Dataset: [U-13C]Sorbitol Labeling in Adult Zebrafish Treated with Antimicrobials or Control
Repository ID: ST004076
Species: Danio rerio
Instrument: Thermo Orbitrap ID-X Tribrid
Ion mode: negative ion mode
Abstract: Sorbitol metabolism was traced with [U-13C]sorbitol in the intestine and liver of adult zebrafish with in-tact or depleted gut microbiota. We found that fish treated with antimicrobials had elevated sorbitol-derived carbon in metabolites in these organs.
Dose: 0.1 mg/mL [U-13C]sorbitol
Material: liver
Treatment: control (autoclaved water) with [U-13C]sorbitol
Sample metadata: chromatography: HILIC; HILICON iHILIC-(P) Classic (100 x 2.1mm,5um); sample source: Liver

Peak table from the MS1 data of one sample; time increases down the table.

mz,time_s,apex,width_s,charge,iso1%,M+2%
130.087,563,2.1e4,61,-,-,-
116.928,563,3.8e3,10,-,-,-
156.991,563,2.6e4,44,-,-,-
112.052,563,1.0e4,40,-,-,-
124.007,564,3.6e4,5,-,-,-
134.894,564,4.1e3,13,-,-,-
151.043,564,3.8e3,41,-,-,-
156.998,564,3.6e3,12,-,-,-
111.020,564,4.3e3,43,-,-,-
89.025,565,1.0e5,7,-,-,-
162.982,565,3.9e4,42,-,-,-
141.019,565,1.1e4,10,-,-,-
116.072,566,1.3e4,40,-,-,-
96.970,566,6.9e3,5,-,-,-
101.061,566,5.0e3,37,-,-,-
232.047,567,4.2e3,12,-,-,-
85.029,567,3.7e3,23,-,-,-
126.031,567,3.3e3,23,-,-,-
147.947,567,3.2e3,6,-,-,-
349.184,569,3.3e4,6,1,9,-
371.166,569,1.1e4,7,1,13,-
175.085,569,5.9e3,8,-,-,-
237.084,569,3.1e4,9,1,4,-
256.091,569,1.4e4,10,1,8,-
259.066,569,8.8e3,10,-,-,-
212.062,570,4.1e3,8,-,-,-
157.062,570,3.4e3,10,-,-,-
89.025,572,1.0e5,12,-,-,-
196.054,572,4.9e3,9,1,23,-
159.066,572,4.7e3,31,-,-,-
96.970,572,1.3e4,21,-,-,-
210.065,572,1.1e4,9,-,-,-
278.073,572,3.5e3,12,-,-,-
179.056,573,6.9e4,6,1,2,-
76.970,574,3.6e3,6,-,-,-
389.145,574,3.5e3,6,-,-,-
242.051,574,4.1e3,9,-,-,-
117.019,575,5.7e4,14,-,-,-
146.966,575,4.9e4,7,-,-,-
82.041,575,5.4e3,20,-,-,-
240.080,575,4.7e3,8,-,-,-
113.989,575,4.3e3,12,-,-,-
215.032,575,3.9e3,7,-,-,-
143.021,575,3.7e3,38,-,-,-
141.020,576,1.3e4,28,-,-,-
118.993,576,1.1e4,20,-,-,-
174.992,576,3.9e3,41,-,-,-
88.004,576,3.7e3,4,-,-,-
94.981,577,5.0e4,34,-,-,-
103.040,577,3.2e4,31,-,-,-
127.015,577,6.1e3,29,-,-,-
73.030,577,3.7e4,39,-,-,-
293.176,577,1.2e4,43,-,-,-
115.040,577,7.1e3,34,-,-,-
267.072,578,1.1e4,7,1,12,-
346.041,578,9.7e3,7,-,-,-
159.030,578,7.0e3,12,-,-,-
431.033,578,3.8e3,13,-,-,-
346.037,578,3.4e3,10,-,-,-
96.970,580,1.1e4,9,-,-,-
118.051,580,4.9e3,9,-,-,-
156.998,580,3.1e3,7,-,-,-
409.051,581,1.2e4,9,1,12,-
693.119,581,9.1e3,8,1,24,-
249.055,581,4.1e3,7,-,-,-
255.233,581,2.3e4,64,-,-,-
428.059,581,1.9e4,10,1,11,-
157.123,581,1.7e4,82,-,-,-
283.264,581,8.9e3,48,-,-,-
86.515,581,4.0e3,9,-,-,-
141.020,582,8.9e3,28,-,-,-
243.009,582,7.1e3,42,-,-,-
86.514,582,3.1e3,10,-,-,-
123.902,583,1.0e5,2,-,-,-
248.973,583,8.4e3,32,-,-,-
78.959,583,4.4e3,5,-,-,-
134.047,583,4.1e3,9,-,-,-
146.046,583,2.2e4,7,1,6,-
202.079,583,7.5e3,42,-,-,-
121.031,583,4.3e3,13,-,-,-
347.054,584,1.7e4,9,-,-,-
158.046,584,6.1e3,9,-,-,-
156.001,584,4.3e3,19,-,-,-
217.003,585,4.2e4,40,-,-,-
346.066,585,9.6e3,12,-,-,-
368.038,585,8.8e3,11,1,9,-
335.065,585,3.4e3,6,-,-,-
270.101,585,6.7e3,42,-,-,-
337.077,585,4.2e3,7,1,14,-
346.076,585,3.1e3,10,-,-,-
103.040,586,3.2e4,10,1,4,2
96.970,586,8.0e3,8,-,-,-
89.025,586,1.0e5,2,-,-,-
174.957,586,9.7e4,22,-,-,-
147.030,586,4.6e4,26,-,-,-
162.982,586,4.2e4,20,-,-,-
114.936,586,3.5e4,16,-,-,-
129.019,586,1.3e4,43,-,-,-
182.012,586,3.6e3,7,-,-,-
182.989,587,1.1e5,60,-,-,-
125.900,587,6.6e4,12,-,-,-
120.038,587,2.3e4,12,1,16,-
75.009,587,9.3e3,39,-,-,-
256.236,587,3.7e3,30,-,-,-
134.047,588,3.1e3,14,-,-,-
89.025,588,1.0e5,3,-,-,-
142.020,588,2.3e4,44,-,-,-
119.038,588,7.5e3,3,-,-,-
201.025,588,6.6e3,63,-,-,-
209.030,588,5.4e3,16,-,-,-
653.140,589,4.5e3,6,1,29,-
89.025,589,9.4e4,5,-,-,-
286.060,589,3.7e4,7,1,9,4
141.020,589,9.1e3,15,-,-,-
369.072,589,3.3e3,8,-,-,-
328.059,591,4.4e4,8,-,-,-
248.975,591,3.2e3,12,-,-,-
113.000,592,3.4e3,7,-,-,-
613.160,592,1.3e4,6,1,18,10
78.959,593,1.0e5,2,-,-,-
191.020,593,1.8e4,18,-,-,-
272.089,593,1.1e4,7,-,-,-
76.520,593,7.3e3,8,-,-,-
83.025,593,6.0e3,3,-,-,-
329.062,593,3.4e3,8,-,-,-
288.066,593,3.4e3,12,-,-,-
142.021,593,3.4e3,7,-,-,-
103.040,594,1.9e4,5,-,-,-
324.094,594,6.9e3,6,-,-,-
76.519,594,5.7e3,7,-,-,-
254.079,594,4.0e3,7,-,-,-
125.900,595,2.4e4,4,-,-,-
170.047,595,5.5e3,2,-,-,-
160.911,595,4.6e3,5,-,-,-
489.143,596,5.4e4,6,1,14,4
141.020,596,1.8e4,6,-,-,-
145.050,596,1.1e4,29,-,-,-
324.085,596,8.7e3,4,-,-,-
158.912,596,6.4e3,4,-,-,-
132.041,596,4.6e3,3,-,-,-
175.047,596,8.7e3,8,-,-,-
127.016,596,3.6e3,7,-,-,-
96.970,597,1.1e4,5,-,-,-
217.005,597,9.6e3,7,-,-,-
135.030,597,7.9e3,10,-,-,-
101.025,597,3.6e3,7,-,-,-
87.009,597,3.6e3,5,-,-,-
220.034,597,4.2e3,4,-,-,-
122.985,598,4.0e4,5,1,5,-
243.090,598,6.0e3,5,-,-,-
132.041,598,5.9e3,3,-,-,-
173.423,598,5.7e3,11,-,-,-
245.054,598,4.6e3,20,-,-,-
191.021,598,3.8e3,5,-,-,-
324.083,598,1.3e4,12,1,13,-
175.048,598,3.7e3,8,-,-,-
672.210,598,3.3e3,6,-,-,-
243.077,599,9.8e3,9,-,-,-
228.064,599,1.7e4,9,-,-,-
218.035,599,1.4e4,11,-,-,-
243.078,599,7.9e3,7,-,-,-
321.087,599,5.1e3,7,-,-,-
75.009,599,4.5e3,6,-,-,-
95.961,599,3.4e3,6,-,-,-
180.030,600,1.6e4,9,1,8,-
608.213,600,1.6e4,6,1,25,-
663.106,600,5.6e3,8,-,-,-
220.032,600,5.2e3,9,-,-,-
283.267,600,3.2e3,9,-,-,-
122.985,600,4.0e4,4,-,-,-
218.037,600,8.7e3,10,-,-,-
156.992,600,4.7e3,4,-,-,-
229.059,600,3.9e3,7,-,-,-
88.041,600,3.8e3,3,-,-,-
180.032,601,9.1e3,10,1,15,-
169.040,601,6.0e3,10,-,-,-
205.037,601,4.5e3,7,-,-,-
105.019,601,4.2e3,10,-,-,-
228.049,601,7.9e3,10,-,-,-
173.424,601,5.5e3,9,-,-,-
244.058,601,4.4e3,9,-,-,-
116.035,601,3.4e3,12,-,-,-
662.103,602,1.9e4,9,-,-,-
78.960,602,1.3e4,5,-,-,-
154.029,602,3.6e3,3,-,-,-
103.041,602,8.5e3,5,-,-,-
255.235,602,8.1e3,5,-,-,-
135.031,602,3.1e3,7,-,-,-
168.029,603,9.3e3,6,-,-,-
351.094,603,5.0e3,10,-,-,-
476.166,603,4.3e3,7,-,-,-
170.049,603,3.6e3,3,-,-,-
321.088,603,3.5e3,12,-,-,-
304.061,603,3.2e3,17,-,-,-
98.025,603,3.9e3,7,-,-,-
154.027,604,8.8e3,7,-,-,-
73.030,604,6.3e3,5,-,-,-
114.937,604,6.0e3,3,-,-,-
228.051,604,4.2e3,10,-,-,-
337.083,604,3.7e3,14,-,-,-
168.029,605,6.8e3,15,-,-,-
116.072,606,5.0e3,3,-,-,-
161.047,606,4.4e3,3,-,-,-
173.057,606,3.7e3,10,-,-,-
141.015,607,3.6e3,3,-,-,-
205.035,607,6.0e3,13,-,-,-
83.025,607,3.6e3,5,-,-,-
129.056,607,3.1e3,13,-,-,-
168.038,608,4.8e3,3,-,-,-
114.936,609,2.1e4,5,-,-,-
177.040,609,5.2e3,16,-,-,-
225.064,610,3.5e3,8,-,-,-
181.038,610,3.2e3,10,-,-,-
225.061,611,6.6e3,8,1,17,-
141.020,612,1.9e4,11,-,-,-
112.988,612,7.3e3,9,-,-,-
99.008,612,3.5e3,10,-,-,-
162.983,613,3.7e4,8,-,-,-
154.062,613,3.5e4,11,-,-,-
161.046,613,2.4e4,10,1,6,-
101.024,613,1.9e4,16,1,4,-
98.025,613,3.0e4,10,-,-,-
145.014,613,3.4e3,14,-,-,-
141.020,615,1.4e4,13,-,-,-
87.009,615,7.2e3,5,-,-,-
184.038,615,3.9e3,8,-,-,-
106.041,616,6.0e3,7,-,-,-
82.041,616,4.3e3,34,-,-,-
114.019,617,4.2e3,13,-,-,-
134.866,618,4.8e3,16,-,-,-
132.868,618,9.0e3,54,-,-,-
214.033,618,3.4e3,7,-,-,-
115.003,618,3.4e3,9,-,-,-
88.040,619,3.3e4,8,-,-,-
114.936,619,2.7e4,2,-,-,-
403.556,619,2.1e4,8,1,9,-
141.019,619,2.0e4,7,-,-,-
120.038,619,1.7e4,2,-,-,-
132.032,619,8.5e3,7,-,-,-
213.017,619,5.3e3,8,-,-,-
101.061,619,4.2e3,19,-,-,-
89.025,620,1.0e5,11,-,-,-
160.061,620,1.0e4,7,-,-,-
156.998,621,3.3e3,5,-,-,-
95.025,621,3.2e3,27,-,-,-
404.057,621,5.7e3,8,-,-,-
171.102,621,3.2e3,30,-,-,-
233.154,621,3.2e3,13,-,-,-
125.900,622,3.7e4,6,1,2,22
151.043,622,3.9e3,13,-,-,-
142.996,622,3.3e3,8,-,-,-
130.087,622,2.4e4,24,-,-,-
129.056,622,6.9e3,54,-,-,-
134.865,622,4.0e3,42,-,-,-
156.946,623,7.1e3,57,-,-,-
243.009,623,6.5e3,56,-,-,-
201.025,623,6.5e3,54,-,-,-
101.061,623,5.6e3,39,-,-,-
99.020,623,4.6e3,39,-,-,-
124.040,624,3.9e3,56,-,-,-
256.236,624,3.5e3,48,-,-,-
128.010,624,3.4e3,19,-,-,-
156.991,625,2.5e4,59,-,-,-
202.079,625,7.4e3,45,-,-,-
146.025,625,4.2e3,59,-,-,-
143.071,625,3.4e3,34,-,-,-
664.117,626,2.9e4,8,1,22,8
174.992,626,4.2e3,35,-,-,-
217.003,627,3.6e4,53,-,-,-
141.014,627,7.7e3,8,-,-,-
109.041,627,3.2e3,32,-,-,-
125.900,627,5.1e4,8,-,-,-
563.183,627,2.3e4,10,1,22,7
503.162,627,9.0e3,10,-,-,-
151.043,627,4.0e3,13,-,-,-
111.009,627,3.5e3,10,-,-,-
116.035,627,3.2e3,22,-,-,-
143.035,628,1.2e4,15,1,10,-
89.025,629,1.1e5,13,1,1,-
167.997,629,3.9e4,7,-,-,-
83.025,629,2.1e4,30,-,-,-
157.123,629,1.4e4,39,-,-,-
116.072,629,1.2e4,50,-,-,-
88.004,629,5.0e3,56,-,-,-
135.045,629,3.1e3,26,-,-,-
145.050,630,1.4e4,15,-,-,-
87.009,630,1.0e4,33,-,-,-
143.021,630,7.2e3,51,-,-,-
76.970,630,3.6e3,24,-,-,-
196.938,630,3.4e3,22,-,-,-
114.936,630,2.8e4,18,-,-,-
127.001,630,3.6e3,24,-,-,-
134.894,630,3.4e3,26,-,-,-
68.996,631,4.7e4,32,-,-,-
73.030,631,2.9e4,4,1,2,-
112.052,632,1.0e4,56,-,-,-
181.009,632,5.1e3,13,-,-,-
111.020,632,4.2e3,38,-,-,-
182.989,632,1.1e5,54,-,-,-
94.981,632,4.9e4,27,-,-,-
162.982,632,4.5e4,47,1,3,-
120.038,632,2.6e4,15,-,-,-
99.006,632,2.4e4,21,-,-,-
116.934,632,8.5e3,48,-,-,-
223.020,632,6.5e3,24,-,-,-
121.029,632,6.2e3,36,-,-,-
127.015,632,5.9e3,56,-,-,-
204.970,632,3.3e3,14,-,-,-
156.998,632,3.3e3,11,-,-,-
142.020,633,5.8e4,51,-,-,-
115.040,633,5.9e3,31,-,-,-
143.107,633,3.9e3,36,-,-,-
103.040,633,3.4e4,54,-,-,-
143.991,633,4.8e3,10,-,-,-
116.928,633,3.4e3,27,-,-,-
179.046,633,3.2e3,50,-,-,-
88.041,634,8.1e3,4,-,-,-
78.959,635,3.5e4,4,-,-,-
75.009,635,5.1e3,4,-,-,-
125.900,635,3.8e4,4,-,-,-
130.087,635,2.1e4,30,-,-,-
75.009,635,9.2e3,34,-,-,-
149.944,635,3.6e3,54,-,-,-
87.003,636,3.3e3,31,-,-,-
356.994,637,3.1e3,5,-,-,-
96.970,638,1.6e4,22,-,-,-
112.052,638,7.4e3,5,-,-,-
247.049,638,5.8e3,11,-,-,-
335.013,638,4.7e3,11,-,-,-
147.947,638,3.2e3,4,-,-,-
171.002,639,9.9e3,2,-,-,-
145.014,639,3.8e3,7,-,-,-
127.898,639,3.8e3,3,-,-,-
125.900,639,3.7e4,5,-,-,-
234.002,639,1.1e4,8,-,-,-
365.002,639,9.6e3,8,-,-,-
243.011,639,4.0e3,11,-,-,-
343.021,641,6.2e4,5,1,5,2
253.010,641,3.3e4,10,-,-,-
173.424,641,3.2e3,8,-,-,-
101.025,641,6.9e3,5,-,-,-
141.013,641,5.9e3,7,-,-,-
248.975,641,3.4e3,4,-,-,-
171.013,642,6.0e3,9,-,-,-
89.025,643,8.2e4,5,-,-,-
495.043,644,8.6e3,7,1,19,-
517.025,644,3.2e3,7,-,-,-
73.030,644,5.5e4,5,-,-,-
125.900,646,3.6e4,5,-,-,-
405.032,646,5.7e3,10,1,12,-
345.011,646,4.3e3,9,-,-,-
99.009,647,4.7e3,4,-,-,-
125.900,648,3.7e4,6,-,-,-
172.011,649,3.2e3,4,-,-,-
78.959,650,2.7e4,5,-,-,-
547.122,650,2.3e4,8,1,15,4
99.009,650,1.3e4,11,1,5,-
88.041,650,3.8e3,4,-,-,-
141.020,651,2.7e4,19,-,-,-
487.100,651,8.7e3,7,1,15,-
124.017,651,8.4e3,7,-,-,-
113.000,652,3.9e3,5,-,-,-
101.025,652,5.1e3,8,-,-,-
201.997,652,4.2e3,11,-,-,-
114.936,653,2.4e4,22,-,-,-
99.009,653,1.3e4,4,1,6,-
121.031,653,4.3e3,15,-,-,-
141.022,654,4.2e3,12,-,-,-
143.991,655,3.4e3,12,-,-,-
111.020,655,3.3e3,10,-,-,-
146.966,655,9.9e4,13,-,-,-
119.037,655,9.6e3,16,-,-,-
121.031,656,3.7e3,8,-,-,-
99.045,656,3.9e3,10,-,-,-
75.009,656,3.2e3,9,-,-,-
211.001,657,3.1e3,7,-,-,-
173.424,657,3.1e3,18,-,-,-
222.015,658,9.5e3,6,-,-,-
141.021,658,6.9e3,13,-,-,-
230.015,658,4.0e3,7,-,-,-
87.045,658,3.2e3,7,-,-,-
134.895,658,3.2e3,14,-,-,-
89.025,658,9.7e4,7,-,-,-
147.946,658,9.4e3,49,-,-,-
304.018,658,3.3e3,7,-,-,-
131.035,660,5.1e4,6,1,2,-
125.900,660,3.4e4,7,-,-,-
168.991,660,1.4e4,6,-,-,-
112.988,660,6.7e3,18,-,-,-
116.072,660,4.6e3,5,-,-,-
112.989,660,4.4e3,12,-,-,-
174.040,660,3.9e3,5,-,-,-
141.023,660,3.2e3,13,-,-,-
168.992,661,4.6e3,5,-,-,-
237.991,661,3.9e3,8,-,-,-
114.936,662,1.0e4,4,-,-,-
326.989,662,3.2e3,7,-,-,-
237.988,662,4.5e3,8,-,-,-
101.025,662,3.6e3,5,-,-,-
68.996,663,4.3e3,5,-,-,-
